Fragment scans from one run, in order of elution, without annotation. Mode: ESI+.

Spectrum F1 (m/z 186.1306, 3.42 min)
- 181.127 | 14
- 168.984 | 17
- 164.116 | 11
- 163.993 | 4
- 163.115 | 100
- 162.144 | 6
- 158.118 | 25
- 147.960 | 14
- 145.928 | 18
- 145.110 | 21
- 143.997 | 26
- 142.086 | 18
- 140.066 | 11
- 133.984 | 12
- 128.956 | 13
- 127.092 | 5
- 126.957 | 16
- 124.076 | 16
- 123.130 | 15
- 99.064 | 10

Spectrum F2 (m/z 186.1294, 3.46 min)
- 168.105 | 16
- 163.117 | 100
- 158.117 | 18
- 146.105 | 5
- 143.961 | 16
- 115.964 | 17

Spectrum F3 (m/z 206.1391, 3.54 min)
- 206.141 | 100
- 204.125 | 11
- 188.130 | 19
- 170.117 | 21
- 166.960 | 13
- 146.057 | 11
- 102.063 | 17

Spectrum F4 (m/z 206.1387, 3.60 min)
- 206.135 | 100
- 184.953 | 4
- 170.117 | 17

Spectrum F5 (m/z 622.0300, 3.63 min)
- 622.031 | 100
- 603.122 | 4
- 566.868 | 3
- 540.009 | 9
- 477.984 | 7
- 476.019 | 3
- 475.988 | 6
- 411.973 | 3
- 393.972 | 11
- 391.967 | 5
- 371.969 | 3
- 352.944 | 3
- 333.947 | 4
- 331.915 | 4
- 329.953 | 4
- 287.919 | 5
- 254.926 | 5
- 248.036 | 4
- 247.927 | 4
- 229.919 | 6
- 226.094 | 3
- 170.960 | 4

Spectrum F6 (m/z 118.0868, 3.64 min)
- 118.148 | 3
- 118.125 | 9
- 118.086 | 100
- 118.026 | 12

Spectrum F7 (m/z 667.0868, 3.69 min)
- 622.031 | 100
- 615.505 | 7
- 564.527 | 19
- 560.030 | 6
- 554.932 | 7
- 540.314 | 14
- 540.017 | 8
- 539.977 | 9
- 521.674 | 9
- 502.996 | 8
- 485.747 | 8
- 464.818 | 9
- 424.020 | 9
- 393.966 | 12
- 371.968 | 12
- 354.943 | 7
- 349.960 | 7
- 331.950 | 11
- 302.959 | 14
- 252.924 | 9
- 232.924 | 11
- 227.939 | 7

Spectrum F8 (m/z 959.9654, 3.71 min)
- 959.972 | 100
- 957.981 | 17
- 921.951 | 7
- 921.122 | 11
- 908.200 | 11
- 856.167 | 23
- 829.937 | 20
- 810.724 | 13
- 798.848 | 15
- 795.901 | 14
- 789.982 | 16
- 773.785 | 17
- 768.682 | 12
- 750.772 | 9
- 743.727 | 12
- 701.812 | 22
- 688.864 | 16
- 681.397 | 26
- 667.813 | 13
- 645.984 | 15
- 484.224 | 20
- 432.918 | 7

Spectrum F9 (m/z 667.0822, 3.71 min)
- 665.343 | 12
- 657.273 | 5
- 623.032 | 22
- 622.309 | 6
- 622.111 | 9
- 622.025 | 100
- 621.947 | 12
- 571.060 | 6
- 539.994 | 10
- 537.897 | 13
- 535.887 | 5
- 533.092 | 10
- 519.024 | 7
- 477.993 | 7
- 469.077 | 8
- 460.169 | 12
- 455.989 | 14
- 401.041 | 6
- 395.979 | 11
- 274.928 | 5
- 248.916 | 6
- 229.919 | 8

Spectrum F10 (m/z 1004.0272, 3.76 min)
- 971.733 | 4
- 947.070 | 5
- 946.025 | 14
- 945.001 | 39
- 943.990 | 100
- 891.853 | 6
- 799.518 | 8
- 757.651 | 7
- 753.898 | 7
- 746.834 | 12
- 728.797 | 5
- 692.939 | 5
- 690.778 | 6
- 671.034 | 6
- 580.490 | 13
- 463.042 | 9
- 446.713 | 7
- 405.001 | 12
- 386.783 | 10
- 231.000 | 4
- 225.109 | 5
- 83.019 | 13

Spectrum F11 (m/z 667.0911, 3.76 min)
- 624.039 | 6
- 623.462 | 6
- 623.078 | 9
- 623.030 | 22
- 622.143 | 7
- 622.029 | 100
- 586.261 | 7
- 565.953 | 7
- 558.016 | 8
- 510.797 | 9
- 476.782 | 7
- 456.776 | 9
- 393.955 | 9
- 337.042 | 10
- 329.955 | 8
- 309.961 | 8
- 287.948 | 7
- 274.971 | 6
- 226.104 | 5
- 224.918 | 8
- 212.905 | 7
- 180.064 | 9

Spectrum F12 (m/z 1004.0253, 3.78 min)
- 981.937 | 6
- 963.937 | 9
- 944.987 | 17
- 944.833 | 6
- 944.264 | 13
- 943.991 | 100
- 943.778 | 5
- 929.742 | 6
- 885.884 | 6
- 885.181 | 8
- 878.955 | 11
- 875.703 | 9
- 821.626 | 5
- 728.020 | 8
- 649.996 | 6
- 607.847 | 8
- 513.841 | 10
- 267.256 | 11
- 262.980 | 7
- 224.092 | 10
- 181.089 | 7
- 82.945 | 14

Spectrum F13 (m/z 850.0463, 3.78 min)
- 850.042 | 9
- 816.697 | 4
- 808.003 | 100
- 786.912 | 10
- 770.704 | 11
- 724.703 | 10
- 706.555 | 6
- 695.987 | 8
- 675.986 | 10
- 619.156 | 9
- 618.817 | 8
- 601.919 | 15
- 563.950 | 5
- 526.920 | 8
- 481.003 | 10
- 472.938 | 5
- 431.940 | 7
- 338.937 | 8
- 297.930 | 9
- 236.957 | 9
- 226.095 | 10
- 143.049 | 12

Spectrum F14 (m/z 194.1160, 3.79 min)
- 194.119 | 100
- 166.863 | 19
- 165.102 | 21
- 146.997 | 24

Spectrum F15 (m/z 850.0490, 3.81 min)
- 850.053 | 34
- 811.377 | 15
- 810.009 | 24
- 809.001 | 18
- 808.776 | 17
- 808.013 | 100
- 806.749 | 26
- 741.813 | 18
- 675.973 | 31
- 655.996 | 17
- 650.989 | 20
- 637.960 | 17
- 578.644 | 19
- 552.145 | 27
- 540.777 | 19
- 498.734 | 26
- 480.962 | 15
- 456.000 | 22
- 429.930 | 21
- 365.176 | 21
- 339.938 | 16
- 140.063 | 23

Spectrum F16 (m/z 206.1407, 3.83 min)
- 206.137 | 100
- 170.113 | 17
- 102.977 | 23
- 76.075 | 14

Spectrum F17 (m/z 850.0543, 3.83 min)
- 850.050 | 76
- 847.311 | 18
- 811.014 | 10
- 809.014 | 35
- 807.999 | 100
- 790.004 | 10
- 747.440 | 11
- 706.192 | 4
- 688.950 | 8
- 677.004 | 20
- 676.012 | 19
- 575.601 | 12
- 540.939 | 11
- 475.943 | 6
- 451.942 | 11
- 436.926 | 6
- 359.935 | 16
- 346.945 | 23
- 320.012 | 12
- 241.955 | 13
- 236.961 | 14
- 210.966 | 12

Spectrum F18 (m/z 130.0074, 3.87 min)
- 130.005 | 100
- 120.034 | 13
- 110.955 | 17
- 88.983 | 12
- 88.036 | 17

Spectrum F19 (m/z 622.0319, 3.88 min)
- 622.029 | 100
- 597.299 | 5
- 585.772 | 4
- 558.009 | 11
- 539.999 | 10
- 519.999 | 3
- 477.984 | 7
- 457.974 | 4
- 398.952 | 4
- 390.988 | 4
- 388.930 | 4
- 349.053 | 5
- 330.977 | 3
- 291.935 | 3
- 290.932 | 4
- 282.202 | 4
- 265.946 | 3
- 254.925 | 4
- 246.940 | 4
- 229.925 | 3
- 227.931 | 4
- 226.912 | 4

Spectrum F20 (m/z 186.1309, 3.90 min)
- 186.128 | 46
- 181.120 | 20
- 168.115 | 6
- 167.037 | 5
- 164.149 | 9
- 164.112 | 19
- 163.114 | 100
- 163.086 | 8
- 162.970 | 8
- 151.078 | 6
- 145.102 | 42
- 143.994 | 9
- 143.088 | 5
- 142.087 | 13
- 128.096 | 6
- 127.092 | 20
- 93.039 | 10

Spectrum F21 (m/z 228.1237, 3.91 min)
- 228.122 | 100
- 211.143 | 22
- 185.939 | 12

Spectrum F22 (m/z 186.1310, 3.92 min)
- 186.130 | 57
- 181.980 | 4
- 181.121 | 15
- 169.120 | 5
- 165.121 | 3
- 164.115 | 13
- 163.114 | 100
- 163.078 | 3
- 147.105 | 7
- 146.122 | 5
- 146.105 | 4
- 145.105 | 22
- 144.062 | 5
- 143.958 | 5
- 143.011 | 7
- 128.947 | 6
- 128.098 | 9
- 127.092 | 10
- 123.121 | 5
- 117.069 | 7
- 99.062 | 13
- 75.026 | 5

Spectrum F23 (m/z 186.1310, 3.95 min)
- 186.129 | 86
- 181.952 | 6
- 181.124 | 4
- 165.938 | 4
- 164.116 | 13
- 163.114 | 100
- 162.941 | 3
- 161.972 | 5
- 158.120 | 6
- 151.073 | 3
- 146.112 | 5
- 145.991 | 6
- 145.110 | 38
- 142.088 | 9
- 129.072 | 3
- 127.120 | 5
- 127.094 | 9
- 122.104 | 8
- 99.061 | 5
- 98.986 | 6
- 98.967 | 3
- 75.028 | 5

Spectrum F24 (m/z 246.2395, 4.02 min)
- 246.241 | 100
- 232.124 | 12
- 203.980 | 12
- 190.870 | 12
- 103.055 | 18

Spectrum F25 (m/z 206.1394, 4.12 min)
- 206.136 | 100
- 189.143 | 3
- 188.100 | 7
- 184.966 | 17
- 125.985 | 12
- 102.097 | 3
- 80.946 | 9
- 76.074 | 9

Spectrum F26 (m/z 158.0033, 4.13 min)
- 158.004 | 100
- 148.016 | 20
- 139.091 | 19
- 138.006 | 24
- 125.001 | 45
- 123.047 | 14
- 116.975 | 39
- 115.955 | 16
- 113.056 | 27
- 106.993 | 75

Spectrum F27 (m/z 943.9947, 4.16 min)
- 944.007 | 100
- 924.660 | 4
- 922.427 | 7
- 878.593 | 15
- 850.707 | 15
- 829.992 | 12
- 821.293 | 11
- 742.698 | 15
- 641.982 | 22
- 610.908 | 15
- 584.119 | 5
- 478.798 | 12
- 431.943 | 10
- 391.976 | 13
- 391.192 | 12
- 390.788 | 10
- 341.047 | 22
- 228.118 | 15
- 190.797 | 5
- 190.181 | 4

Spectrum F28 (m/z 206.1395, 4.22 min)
- 190.039 | 73
- 188.128 | 62
- 115.071 | 76
- 109.101 | 100

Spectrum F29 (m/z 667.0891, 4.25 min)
- 643.008 | 13
- 641.723 | 13
- 623.507 | 16
- 623.040 | 65
- 622.603 | 38
- 622.019 | 100
- 607.311 | 24
- 606.689 | 14
- 605.827 | 13
- 583.733 | 16
- 566.770 | 14
- 540.988 | 24
- 540.016 | 16
- 506.731 | 14
- 480.790 | 29
- 437.948 | 17
- 427.963 | 27
- 362.863 | 19
- 344.110 | 36
- 308.942 | 26
- 285.948 | 14
- 227.925 | 21

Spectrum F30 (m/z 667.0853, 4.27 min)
- 649.103 | 8
- 629.441 | 9
- 623.023 | 20
- 622.027 | 100
- 605.241 | 8
- 558.018 | 8
- 540.026 | 14
- 512.068 | 8
- 508.834 | 5
- 475.024 | 11
- 466.701 | 8
- 463.740 | 8
- 455.999 | 9
- 452.076 | 6
- 416.968 | 5
- 408.958 | 10
- 353.932 | 15
- 292.935 | 8
- 291.938 | 8
- 278.909 | 16
- 201.083 | 10
- 147.930 | 12

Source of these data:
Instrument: maXis
Study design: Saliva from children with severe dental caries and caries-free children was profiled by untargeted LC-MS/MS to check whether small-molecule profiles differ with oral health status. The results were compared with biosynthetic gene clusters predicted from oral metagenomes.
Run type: blank
Method: C18 reverse phase, ESI positive, maXis
Study: Children Saliva
